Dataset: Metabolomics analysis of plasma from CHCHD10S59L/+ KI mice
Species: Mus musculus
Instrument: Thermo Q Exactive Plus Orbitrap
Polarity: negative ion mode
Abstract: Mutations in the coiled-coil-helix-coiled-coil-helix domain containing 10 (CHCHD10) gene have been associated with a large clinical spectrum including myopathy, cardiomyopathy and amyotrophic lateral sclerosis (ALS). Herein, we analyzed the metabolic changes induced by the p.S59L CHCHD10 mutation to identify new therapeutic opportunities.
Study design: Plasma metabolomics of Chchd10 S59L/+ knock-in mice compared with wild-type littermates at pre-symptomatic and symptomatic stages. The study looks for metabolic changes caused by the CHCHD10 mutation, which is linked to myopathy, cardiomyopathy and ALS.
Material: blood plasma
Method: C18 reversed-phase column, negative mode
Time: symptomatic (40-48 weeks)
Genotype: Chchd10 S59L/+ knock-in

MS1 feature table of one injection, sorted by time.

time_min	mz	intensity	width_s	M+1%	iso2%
15.07	691.190	3.0e5	3	32	-
15.07	428.188	2.2e5	3	36	-
15.08	515.122	4.9e5	12	-	-
15.08	481.210	4.4e5	4	-	-
15.08	555.215	4.0e5	4	-	-
15.08	470.198	2.8e5	2	40	-
15.08	359.190	2.2e5	17	-	-
15.08	617.185	4.7e5	4	28	-
15.08	487.227	4.7e5	3	-	-
15.08	685.173	2.9e5	5	-	-
15.08	821.149	1.7e5	5	-	-
15.08	827.165	1.5e5	4	29	-
15.08	420.243	2.0e5	3	-	-
15.08	352.256	1.5e5	3	-	-
15.08	351.185	1.5e5	20	-	-
15.11	583.110	2.1e5	13	-	-
15.12	375.294	3.8e5	6	22	-
15.12	281.143	1.7e5	11	-	-
15.12	448.138	6.8e5	13	-	-
15.12	511.329	1.5e5	19	-	-
15.13	429.214	2.3e5	5	34	-
15.13	115.932	2.3e5	2	-	-
15.14	551.360	2.8e5	4	44	-
15.17	115.887	1.4e5	6	-	-
15.18	439.238	1.6e5	3	-	-
15.19	445.256	2.6e5	2	25	-
15.19	101.923	1.6e5	24	-	-
15.20	377.268	2.1e5	3	21	-
15.20	409.206	1.9e5	2	-	-
15.21	192.928	3.3e5	109	-	-
15.21	114.989	2.5e5	13	-	-
15.21	359.296	1.8e5	2	36	-
15.23	342.873	2.2e5	51	-	-
15.23	580.340	1.8e5	2	33	-
15.26	409.312	2.0e5	2	35	-
15.26	114.989	1.9e5	2	-	-
15.26	146.960	4.9e5	5	-	-
15.26	327.181	1.6e5	25	30	-
15.28	115.887	1.5e5	5	-	-
15.29	323.107	1.6e5	18	-	-
15.29	114.933	5.7e5	2	-	-
15.29	393.173	4.6e5	37	-	-
15.29	146.960	4.8e5	1	-	-
15.30	89.023	6.1e5	2	-	-
15.30	115.932	3.6e5	3	-	-
15.31	326.188	6.8e5	36	-	-
15.31	237.117	3.8e5	17	-	-
15.31	429.214	1.6e5	13	44	-
15.32	89.023	6.1e5	8	-	-
15.32	115.952	1.4e5	10	-	-
15.34	114.989	2.2e5	7	-	-
15.34	804.577	2.4e5	43	-	-
15.34	75.007	1.5e5	11	-	-
15.35	479.302	2.7e5	8	-	-
15.35	100.925	5.3e5	30	-	-
15.37	461.160	1.8e5	25	-	-
15.39	423.274	1.9e5	2	24	-
15.39	101.923	1.5e5	5	-	-
15.39	668.065	6.3e5	57	-	-
15.39	664.066	2.7e5	45	-	-
15.40	114.933	5.8e5	6	-	-
15.40	591.279	1.9e5	2	41	-
15.41	505.333	1.8e5	2	31	-
15.41	190.928	1.5e5	10	-	-
15.41	114.989	2.3e5	1	-	-
15.41	101.923	1.4e5	7	-	-
15.42	146.960	5.2e5	7	-	-
15.46	114.933	5.5e5	7	-	-
15.46	89.023	6.5e5	7	-	-
15.47	142.928	1.6e5	15	-	-
15.47	115.887	1.4e5	11	-	-
15.49	465.305	5.9e5	72	-	-
15.49	100.932	2.3e5	5	-	-
15.50	100.925	4.6e5	4	-	-
15.50	115.932	3.3e5	6	-	-
15.53	114.989	2.1e5	8	-	-
15.53	818.557	1.5e5	5	-	-
15.54	146.960	5.4e5	28	-	-
15.54	114.933	5.7e5	3	-	-
15.54	830.593	3.1e5	41	-	-
15.54	669.067	1.9e5	22	-	-
15.54	803.565	1.7e5	52	-	-
15.55	130.983	1.8e5	10	-	-
15.56	466.308	2.0e5	68	-	-
15.56	346.178	1.4e5	2	-	-
15.56	802.562	3.1e5	61	-	-
15.56	417.341	3.0e5	40	-	-
15.58	114.989	2.0e5	2	-	-
15.59	114.933	5.3e5	2	-	-
15.61	114.933	5.1e5	1	-	-
15.61	115.907	2.6e5	2	-	-
15.61	114.989	2.1e5	6	-	-
15.62	362.238	2.0e5	23	21	-
15.63	89.023	6.2e5	8	-	-
15.63	100.925	5.4e5	9	-	-
15.63	113.988	7.4e5	249	-	-
15.63	84.989	5.6e5	2	-	-
15.63	579.391	3.2e5	4	37	-
15.65	114.933	5.1e5	4	-	-
15.68	472.232	2.7e5	14	-	-
15.68	444.232	1.7e5	19	-	-
15.70	142.928	1.5e5	43	-	-
15.70	90.932	2.9e5	7	-	-
15.71	101.923	1.4e5	13	-	-
15.72	89.023	5.8e5	7	-	-
15.72	114.933	4.6e5	3	-	-
15.73	443.230	4.7e5	22	-	-
15.73	337.312	1.7e5	3	24	-
15.74	114.933	5.3e5	2	-	-
15.77	100.932	6.1e5	2	-	-
15.78	114.989	1.9e5	4	-	-
15.78	386.318	1.9e5	5	-	-
15.78	525.359	1.4e5	2	-	-
15.78	621.438	4.3e5	3	39	12
15.79	114.933	4.3e5	2	-	-
15.79	537.387	1.4e5	15	-	-
15.79	385.315	7.6e5	7	-	-
15.83	498.290	4.1e5	15	-	-
15.83	100.932	2.7e5	5	-	-
15.84	114.933	4.5e5	3	-	-
15.86	114.989	1.9e5	3	-	-
15.86	405.193	2.9e5	29	-	-
15.87	100.925	5.2e5	11	-	-
15.88	114.933	4.8e5	6	-	-
15.88	338.210	4.3e5	30	-	-
15.88	114.989	1.8e5	4	-	-
15.90	100.925	5.6e5	5	-	-
15.91	133.923	2.2e5	12	-	-
15.91	130.983	1.6e5	8	-	-
15.91	115.887	1.4e5	5	-	-
15.92	112.996	1.9e5	2	-	-
15.92	473.181	1.5e5	19	-	-
15.93	97.930	2.5e5	8	-	-
15.93	100.932	6.9e5	2	-	-
15.96	114.933	5.0e5	3	-	-
15.96	114.989	2.4e5	4	-	-
16.01	114.989	2.0e5	4	-	-
16.03	744.565	3.4e5	2	49	-
16.04	100.925	5.7e5	10	-	-
16.08	114.989	2.2e5	2	-	-
16.09	115.907	3.2e5	4	-	-
16.09	112.972	1.4e5	4	-	-
16.10	114.933	5.1e5	7	-	-
16.10	115.887	1.5e5	2	-	-
16.12	745.552	5.6e5	9	41	-
16.13	90.932	3.0e5	24	-	-
16.14	115.933	2.9e5	2	-	-
16.14	100.925	5.6e5	2	-	-
16.14	114.933	4.7e5	5	-	-
16.16	115.952	1.4e5	5	-	-
16.19	89.023	5.9e5	21	-	-
16.19	146.922	1.5e5	2	-	-
16.24	733.552	1.5e5	8	53	-
16.24	115.887	1.4e5	7	-	-
16.25	536.389	5.1e5	46	28	-
16.27	162.982	1.4e5	2	-	-
16.28	114.933	4.2e5	1	-	-
16.30	173.926	5.0e5	78	-	-
16.30	114.933	5.5e5	2	-	-
16.31	511.329	3.5e5	39	-	-
16.32	115.953	1.4e5	2	-	-
16.34	100.925	6.0e5	13	-	-
16.34	512.331	1.7e5	17	-	-
16.36	114.933	4.3e5	5	-	-
16.38	556.308	2.5e5	2	35	-
16.38	101.923	1.8e5	35	-	-
16.40	748.571	1.9e5	2	28	-
16.43	668.457	7.7e5	2	50	15
16.43	114.933	4.6e5	1	-	-
16.43	650.499	1.6e5	2	-	-
16.44	337.206	4.5e5	2	-	-
16.44	749.522	2.0e5	1	51	-
16.44	528.277	1.7e5	2	-	-
16.45	514.276	5.6e5	2	39	-
16.45	100.932	4.7e5	2	-	-
16.45	425.259	4.6e5	2	18	-
16.45	535.386	4.3e5	2	40	-
16.45	133.923	3.6e5	2	-	-
16.45	134.894	2.3e5	3	-	-
16.45	101.923	2.1e5	2	-	-
16.45	355.159	2.0e5	2	-	-
16.45	383.190	1.8e5	2	-	-
16.45	110.975	1.8e5	2	-	-
16.45	281.143	1.4e5	2	-	-
16.46	617.390	3.1e5	4	-	-
